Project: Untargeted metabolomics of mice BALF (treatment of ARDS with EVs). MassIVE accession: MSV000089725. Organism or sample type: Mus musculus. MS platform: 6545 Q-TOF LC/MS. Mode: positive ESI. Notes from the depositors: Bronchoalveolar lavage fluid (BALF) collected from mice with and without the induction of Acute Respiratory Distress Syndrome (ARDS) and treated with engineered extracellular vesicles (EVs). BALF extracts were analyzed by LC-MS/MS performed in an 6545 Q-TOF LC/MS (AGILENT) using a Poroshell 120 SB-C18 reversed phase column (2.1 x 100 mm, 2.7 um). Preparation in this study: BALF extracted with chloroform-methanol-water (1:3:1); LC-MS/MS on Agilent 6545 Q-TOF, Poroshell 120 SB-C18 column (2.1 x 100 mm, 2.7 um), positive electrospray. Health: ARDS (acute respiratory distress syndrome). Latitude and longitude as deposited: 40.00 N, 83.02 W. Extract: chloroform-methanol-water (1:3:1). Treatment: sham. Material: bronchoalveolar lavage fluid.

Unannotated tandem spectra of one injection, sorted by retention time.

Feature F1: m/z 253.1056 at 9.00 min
55.934 = 51, 83.022 = 174, 84.960 = 999, 85.066 = 186, 111.004 = 122, 113.020 = 166, 135.048 = 44, 136.934 = 268, 144.920 = 262, 144.945 = 28, 150.929 = 330, 150.986 = 20, 154.879 = 89, 158.092 = 289, 161.007 = 177, 179.110 = 164, 180.109 = 180, 185.908 = 276, 188.918 = 225, 190.944 = 754, 193.082 = 486, 202.964 = 336, 203.945 = 130, 204.901 = 197, 216.935 = 69, 217.936 = 123, 219.071 = 136, 220.863 = 240, 220.972 = 138, 221.085 = 87, 221.112 = 286, 234.907 = 388, 234.944 = 415, 234.960 = 287, 235.061 = 128, 253.109 = 121

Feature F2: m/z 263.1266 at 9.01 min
60.079 = 47, 99.965 = 14, 141.150 = 12, 162.797 = 6, 163.859 = 20, 171.036 = 41, 189.056 = 9, 198.935 = 11, 198.988 = 17, 199.008 = 33, 213.037 = 20, 230.887 = 67, 230.911 = 28, 230.976 = 111, 231.250 = 5, 231.958 = 6, 232.043 = 7, 237.948 = 50, 244.917 = 63, 244.975 = 59, 245.025 = 42, 248.897 = 28, 254.064 = 45, 254.923 = 70, 263.126 = 999

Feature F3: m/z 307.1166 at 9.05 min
51.054 = 99, 100.074 = 158, 126.054 = 280, 170.990 = 187, 171.017 = 153, 187.043 = 225, 206.821 = 308, 206.899 = 147, 220.889 = 80, 235.866 = 263, 238.889 = 75, 242.930 = 59, 243.926 = 98, 247.870 = 364, 247.954 = 13, 256.936 = 22, 257.905 = 269, 288.878 = 379, 288.908 = 256, 289.895 = 36, 289.957 = 29, 296.829 = 46, 307.117 = 999

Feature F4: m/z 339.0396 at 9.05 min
84.959 = 27, 98.978 = 84, 112.012 = 50, 115.059 = 25, 160.987 = 108, 179.068 = 44, 193.047 = 101, 204.981 = 464, 209.074 = 104, 210.150 = 56, 233.745 = 28, 236.853 = 64, 237.078 = 45, 242.899 = 114, 249.008 = 999, 249.144 = 35, 249.731 = 23, 249.998 = 26, 254.908 = 46, 257.959 = 51, 260.947 = 68, 261.891 = 25, 263.880 = 98, 267.017 = 102, 270.962 = 58, 274.040 = 21, 277.134 = 46, 292.885 = 59, 300.891 = 55, 302.885 = 141, 320.893 = 30, 321.090 = 55, 325.267 = 36

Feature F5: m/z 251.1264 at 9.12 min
163.109 = 20, 190.920 = 19, 195.084 = 18, 214.924 = 6, 218.859 = 10, 218.936 = 36, 219.022 = 31, 219.064 = 68, 219.100 = 20, 223.006 = 8, 232.911 = 17, 232.944 = 49, 251.127 = 999

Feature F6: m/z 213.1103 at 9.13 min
56.963 = 66, 76.927 = 27, 83.083 = 166, 84.961 = 349, 97.936 = 232, 103.970 = 118, 120.998 = 200, 126.968 = 54, 133.047 = 93, 134.943 = 114, 138.920 = 180, 139.002 = 103, 151.058 = 58, 153.021 = 95, 161.911 = 425, 161.949 = 28, 162.938 = 105, 163.011 = 78, 174.879 = 146, 174.891 = 103, 177.022 = 23, 179.892 = 349, 180.879 = 166, 181.066 = 89, 181.084 = 103, 183.013 = 55, 185.086 = 44, 194.906 = 41, 195.034 = 999, 195.095 = 127

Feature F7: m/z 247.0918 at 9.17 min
84.960 = 503, 84.994 = 48, 110.978 = 73, 125.948 = 167, 125.979 = 13, 129.001 = 50, 129.022 = 186, 129.075 = 11, 136.861 = 31, 136.931 = 106, 140.917 = 298, 152.920 = 63, 163.143 = 21, 169.015 = 44, 170.930 = 37, 170.944 = 38, 173.050 = 168, 178.978 = 85, 182.962 = 36, 192.951 = 82, 196.939 = 17, 196.979 = 54, 197.052 = 98, 199.078 = 51, 200.998 = 32, 201.876 = 27, 201.911 = 12, 211.003 = 36, 214.913 = 113, 214.948 = 10, 229.942 = 39, 247.088 = 999

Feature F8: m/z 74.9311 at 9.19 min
74.931 = 999, 74.961 = 14, 74.984 = 23, 75.003 = 106, 75.044 = 235, 75.076 = 13, 75.101 = 48

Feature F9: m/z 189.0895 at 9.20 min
56.963 = 657, 61.041 = 999, 61.063 = 67, 84.959 = 256, 87.982 = 482, 98.032 = 399, 98.049 = 51, 112.897 = 241, 115.956 = 273, 125.058 = 771, 127.007 = 53, 129.013 = 794, 138.934 = 151, 144.930 = 268, 154.142 = 38, 170.937 = 563, 170.967 = 77

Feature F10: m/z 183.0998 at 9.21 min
76.927 = 171, 84.962 = 197, 95.096 = 51, 100.955 = 311, 103.013 = 586, 107.015 = 171, 108.964 = 453, 118.921 = 411, 119.085 = 196, 119.961 = 222, 132.902 = 287, 133.025 = 999, 133.934 = 366, 135.025 = 149, 136.930 = 806, 138.914 = 288, 147.036 = 285, 151.074 = 91, 165.010 = 170, 168.997 = 319, 169.018 = 50, 172.863 = 161, 176.915 = 21

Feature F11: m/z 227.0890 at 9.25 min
74.929 = 69, 84.960 = 999, 93.055 = 40, 113.094 = 121, 123.061 = 38, 127.006 = 111, 131.085 = 102, 135.062 = 50, 149.120 = 29, 151.058 = 222, 153.054 = 47, 162.908 = 52, 162.973 = 105, 163.967 = 31, 164.918 = 81, 169.073 = 113, 181.052 = 54, 186.925 = 235, 191.045 = 124, 192.980 = 63, 194.858 = 52, 194.933 = 29, 194.953 = 67, 195.050 = 206, 209.170 = 84

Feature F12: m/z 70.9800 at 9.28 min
70.980 = 186, 71.010 = 8, 71.025 = 5, 71.049 = 999, 71.081 = 24, 71.095 = 8

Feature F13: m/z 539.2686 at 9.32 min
114.054 = 16, 129.102 = 15, 133.103 = 50, 136.077 = 36, 199.140 = 55, 242.151 = 27, 269.133 = 13, 336.084 = 20, 360.802 = 14, 369.114 = 20, 409.389 = 34, 421.198 = 21, 427.157 = 38, 435.134 = 6, 435.200 = 14, 437.130 = 11, 442.801 = 18, 452.889 = 20, 467.810 = 45, 470.807 = 9, 475.225 = 13, 488.810 = 6, 489.853 = 34, 493.267 = 21, 493.319 = 20, 495.694 = 40, 504.165 = 17, 507.242 = 195, 509.060 = 5, 511.917 = 13, 537.219 = 31, 539.268 = 999

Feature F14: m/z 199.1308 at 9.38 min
81.000 = 210, 84.958 = 47, 95.086 = 213, 105.035 = 343, 105.058 = 33, 120.910 = 32, 120.952 = 131, 122.968 = 70, 124.936 = 116, 136.987 = 43, 148.956 = 369, 149.019 = 129, 152.904 = 72, 166.938 = 279, 166.987 = 13, 168.955 = 97, 181.050 = 115, 199.131 = 999

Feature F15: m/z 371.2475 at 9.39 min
82.947 = 137, 86.098 = 197, 88.974 = 102, 90.977 = 125, 100.114 = 99, 109.064 = 108, 117.055 = 50, 123.043 = 218, 139.873 = 66, 169.033 = 45, 170.054 = 131, 199.099 = 126, 226.190 = 103, 227.168 = 103, 231.146 = 140, 244.877 = 129, 261.149 = 77, 268.226 = 64, 272.118 = 75, 279.970 = 268, 290.296 = 60, 299.008 = 136, 320.887 = 190, 324.872 = 101, 325.046 = 75, 343.303 = 101, 348.966 = 42, 355.226 = 40, 358.652 = 118, 361.250 = 180, 361.741 = 528, 362.237 = 186, 371.247 = 999

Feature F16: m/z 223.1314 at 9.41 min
58.957 = 127, 65.061 = 72, 84.960 = 999, 95.047 = 290, 109.032 = 77, 109.067 = 140, 126.052 = 45, 141.019 = 148, 143.027 = 106, 158.949 = 370, 160.971 = 161, 166.964 = 57, 172.942 = 331, 172.993 = 183, 173.040 = 46, 184.903 = 111, 187.973 = 269, 191.035 = 24, 191.066 = 513, 193.217 = 61, 203.886 = 89, 205.049 = 147, 223.132 = 557

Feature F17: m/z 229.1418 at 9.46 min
56.965 = 46, 72.042 = 22, 84.960 = 999, 84.995 = 65, 96.996 = 99, 105.067 = 29, 108.995 = 61, 109.101 = 348, 112.992 = 28, 119.019 = 37, 127.005 = 62, 138.922 = 24, 141.023 = 93, 155.003 = 191, 155.037 = 313, 162.977 = 22, 165.061 = 202, 175.113 = 22, 181.052 = 23, 183.070 = 472, 211.065 = 141, 213.017 = 25, 229.142 = 544

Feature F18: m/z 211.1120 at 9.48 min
69.071 = 360, 73.067 = 368, 84.960 = 500, 132.902 = 118, 138.063 = 124, 146.889 = 60, 174.954 = 101, 192.932 = 74, 192.992 = 492, 193.033 = 16, 193.081 = 134, 194.140 = 119, 211.113 = 999

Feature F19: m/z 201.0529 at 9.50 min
90.947 = 73, 115.037 = 195, 118.923 = 39, 119.002 = 171, 122.961 = 69, 123.080 = 210, 126.936 = 150, 136.932 = 999, 150.938 = 81, 150.967 = 89, 154.944 = 25, 168.959 = 91, 182.929 = 136, 183.070 = 198

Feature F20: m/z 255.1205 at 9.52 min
76.926 = 399, 84.960 = 999, 95.085 = 600, 101.059 = 583, 109.100 = 803, 110.057 = 235, 123.042 = 245, 125.008 = 259, 128.965 = 585, 161.037 = 102, 163.152 = 409, 175.031 = 64, 187.045 = 301, 190.911 = 784, 190.963 = 96, 191.059 = 340, 194.939 = 84, 208.869 = 499, 208.974 = 283, 211.110 = 509, 211.147 = 52, 222.934 = 48, 236.927 = 454, 237.127 = 572, 244.885 = 304, 244.930 = 318

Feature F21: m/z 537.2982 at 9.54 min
491.292 = 999, 492.295 = 111, 537.297 = 109

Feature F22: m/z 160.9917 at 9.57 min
56.964 = 34, 68.941 = 45, 68.981 = 161, 84.960 = 39, 85.014 = 129, 86.951 = 40, 97.006 = 83, 97.941 = 103, 98.946 = 30, 100.931 = 28, 102.996 = 42, 109.025 = 74, 117.001 = 999, 129.002 = 101, 131.082 = 49, 160.992 = 305

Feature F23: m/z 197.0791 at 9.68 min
56.964 = 999, 64.974 = 79, 69.033 = 492, 69.069 = 76, 79.057 = 323, 80.947 = 476, 84.959 = 177, 84.974 = 33, 98.981 = 242, 102.969 = 260, 105.031 = 253, 106.980 = 536, 116.998 = 185, 118.867 = 46, 118.921 = 32, 123.078 = 183, 134.968 = 211, 136.037 = 361, 136.928 = 150, 146.958 = 791, 147.039 = 37, 147.091 = 57, 150.943 = 326, 153.058 = 315, 160.989 = 422, 165.021 = 69, 166.917 = 235, 179.045 = 430

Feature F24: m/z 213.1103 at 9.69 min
55.051 = 194, 66.984 = 75, 74.930 = 161, 83.048 = 136, 84.959 = 195, 100.110 = 340, 104.022 = 470, 113.082 = 989, 113.112 = 85, 126.096 = 28, 126.971 = 99, 130.945 = 416, 137.082 = 227, 139.075 = 433, 141.115 = 999, 150.964 = 47, 162.178 = 35, 162.935 = 782, 181.067 = 295, 181.184 = 31, 182.155 = 549, 183.009 = 429, 183.036 = 58, 194.909 = 204, 196.136 = 362, 199.175 = 263, 213.110 = 724

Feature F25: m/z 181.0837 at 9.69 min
66.984 = 45, 84.960 = 999, 85.062 = 40, 93.013 = 127, 95.015 = 65, 109.028 = 159, 116.932 = 326, 120.989 = 37, 122.939 = 210, 126.971 = 183, 134.936 = 27, 162.974 = 64, 163.019 = 145

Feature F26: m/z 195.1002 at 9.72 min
73.016 = 316, 84.959 = 999, 107.086 = 125, 116.924 = 334, 118.945 = 243, 119.049 = 38, 130.946 = 194, 130.965 = 232, 145.030 = 78, 147.006 = 188, 149.096 = 247, 152.931 = 421, 162.913 = 281, 162.943 = 162, 162.982 = 527, 163.017 = 46, 172.916 = 651, 172.953 = 60, 177.031 = 218, 177.054 = 170, 183.083 = 125, 195.097 = 585

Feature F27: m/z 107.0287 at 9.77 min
74.932 = 320, 74.973 = 9, 75.003 = 81, 77.019 = 156, 78.951 = 32, 84.958 = 51, 88.952 = 30, 88.982 = 70, 107.028 = 999

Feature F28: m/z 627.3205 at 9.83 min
72.077 = 15, 112.047 = 41, 165.093 = 12, 211.058 = 15, 229.165 = 7, 259.064 = 11, 261.146 = 22, 288.152 = 7, 385.188 = 11, 405.168 = 21, 481.287 = 18, 501.280 = 13, 546.050 = 5, 547.951 = 11, 595.292 = 161, 595.359 = 5, 596.294 = 44, 605.326 = 7, 627.322 = 999

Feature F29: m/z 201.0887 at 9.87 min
56.027 = 293, 56.051 = 29, 94.064 = 89, 111.011 = 540, 112.989 = 37, 113.027 = 548, 118.920 = 113, 136.932 = 999, 137.875 = 91, 157.056 = 234, 173.024 = 117, 183.046 = 70, 201.087 = 333

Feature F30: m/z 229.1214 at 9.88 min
52.940 = 231, 96.989 = 93, 136.932 = 146, 155.067 = 156, 166.941 = 184, 180.991 = 67, 196.961 = 45, 198.861 = 27, 209.050 = 233, 229.124 = 999

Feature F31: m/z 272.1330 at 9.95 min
204.995 = 21, 206.960 = 72, 240.027 = 8, 240.887 = 32, 248.020 = 53, 254.937 = 25, 272.135 = 999

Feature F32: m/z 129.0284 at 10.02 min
56.941 = 294, 59.006 = 26, 59.048 = 104, 68.943 = 30, 68.982 = 480, 68.997 = 218, 69.983 = 67, 72.936 = 183, 76.998 = 238, 79.015 = 134, 83.008 = 199, 84.958 = 183, 85.014 = 42, 85.025 = 196, 97.004 = 999, 100.932 = 64, 100.950 = 57, 107.030 = 106, 109.022 = 50, 109.995 = 39

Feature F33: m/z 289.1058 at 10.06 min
82.064 = 576, 82.079 = 145, 82.098 = 34, 90.975 = 209, 95.083 = 152, 136.950 = 139, 137.046 = 249, 138.894 = 436, 140.955 = 257, 163.043 = 352, 167.040 = 597, 173.188 = 80, 194.887 = 235, 194.937 = 301, 198.146 = 274, 203.947 = 647, 203.980 = 84, 205.078 = 72, 215.099 = 318, 221.082 = 629, 224.910 = 305, 228.142 = 77, 229.074 = 319, 231.959 = 433, 231.999 = 39, 238.786 = 42, 238.922 = 310, 240.018 = 144, 250.979 = 80, 252.905 = 217, 257.082 = 107, 271.121 = 63, 271.251 = 99, 271.986 = 99, 272.066 = 80, 289.104 = 999

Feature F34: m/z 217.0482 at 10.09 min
68.981 = 168, 76.927 = 355, 84.957 = 223, 98.976 = 128, 106.973 = 259, 115.058 = 268, 129.017 = 202, 136.988 = 365, 140.973 = 85, 144.934 = 260, 154.942 = 392, 154.965 = 59, 156.175 = 321, 160.914 = 28, 170.909 = 999, 170.963 = 40, 173.028 = 435, 184.958 = 408, 185.027 = 613, 190.920 = 667, 190.967 = 31, 199.185 = 314

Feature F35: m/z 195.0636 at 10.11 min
60.080 = 83, 130.906 = 42, 130.967 = 58, 149.022 = 164, 162.990 = 169, 163.061 = 799, 177.073 = 60, 178.030 = 87, 195.064 = 999

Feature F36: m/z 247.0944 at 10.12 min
80.946 = 188, 83.014 = 102, 84.958 = 591, 84.998 = 24, 85.965 = 135, 96.930 = 64, 97.049 = 656, 110.975 = 142, 113.027 = 302, 136.932 = 684, 136.964 = 32, 140.917 = 999, 140.983 = 23, 141.966 = 181, 147.049 = 196, 157.054 = 533, 170.926 = 538, 173.052 = 77, 176.998 = 53, 178.974 = 61, 182.957 = 176, 182.985 = 24, 189.936 = 65, 196.857 = 120, 196.979 = 231, 197.076 = 454, 197.101 = 56, 201.082 = 202, 202.093 = 129, 202.914 = 163, 214.918 = 152, 215.912 = 141, 233.014 = 225, 233.283 = 59, 247.094 = 487

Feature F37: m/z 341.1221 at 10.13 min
74.059 = 55, 84.079 = 35, 88.978 = 20, 102.056 = 16, 111.003 = 23, 155.070 = 30, 161.028 = 17, 169.048 = 250, 173.079 = 152, 176.869 = 14, 181.053 = 13, 188.914 = 12, 189.007 = 57, 195.060 = 154, 205.170 = 41, 209.167 = 31, 210.145 = 29, 213.060 = 69, 213.180 = 24, 216.927 = 35, 240.866 = 20, 240.887 = 27, 255.113 = 22, 265.107 = 17, 267.030 = 29, 269.971 = 12, 276.902 = 24, 278.074 = 15, 290.989 = 20, 294.807 = 25, 304.924 = 29, 305.128 = 35, 305.186 = 27, 305.258 = 14, 337.207 = 19, 341.121 = 999

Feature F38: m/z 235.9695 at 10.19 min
55.051 = 68, 84.961 = 999, 84.994 = 30, 116.144 = 28, 138.915 = 58, 160.897 = 180, 161.916 = 101, 163.005 = 54, 169.012 = 82, 171.850 = 25, 178.930 = 228, 189.963 = 280, 191.951 = 60, 193.952 = 42, 203.932 = 64, 217.015 = 39, 217.938 = 144, 217.980 = 84, 218.023 = 212, 218.150 = 95, 232.858 = 45

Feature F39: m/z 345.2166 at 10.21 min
57.069 = 68, 80.948 = 20, 83.090 = 60, 113.034 = 24, 138.027 = 46, 140.145 = 23, 155.069 = 51, 180.054 = 24, 185.046 = 45, 194.930 = 25, 217.121 = 38, 227.052 = 24, 231.082 = 82, 243.087 = 58, 248.926 = 33, 256.086 = 29, 261.037 = 20, 266.891 = 29, 268.897 = 20, 271.889 = 30, 280.908 = 36, 280.985 = 22, 281.076 = 19, 281.853 = 52, 291.979 = 43, 294.913 = 30, 299.056 = 28, 299.128 = 19, 300.872 = 30, 309.114 = 37, 312.920 = 25, 313.011 = 24, 313.104 = 25, 327.046 = 45, 336.739 = 34, 345.216 = 999

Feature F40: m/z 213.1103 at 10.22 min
71.049 = 821, 84.956 = 301, 98.062 = 644, 104.040 = 747, 104.089 = 21, 136.046 = 531, 138.982 = 211, 149.095 = 214, 150.994 = 83, 152.013 = 437, 153.891 = 119, 158.975 = 215, 161.019 = 724, 162.935 = 713, 163.016 = 326, 167.140 = 316, 167.174 = 38, 177.028 = 813, 180.956 = 106, 181.045 = 229, 181.123 = 60, 194.911 = 353, 194.935 = 576, 213.111 = 999
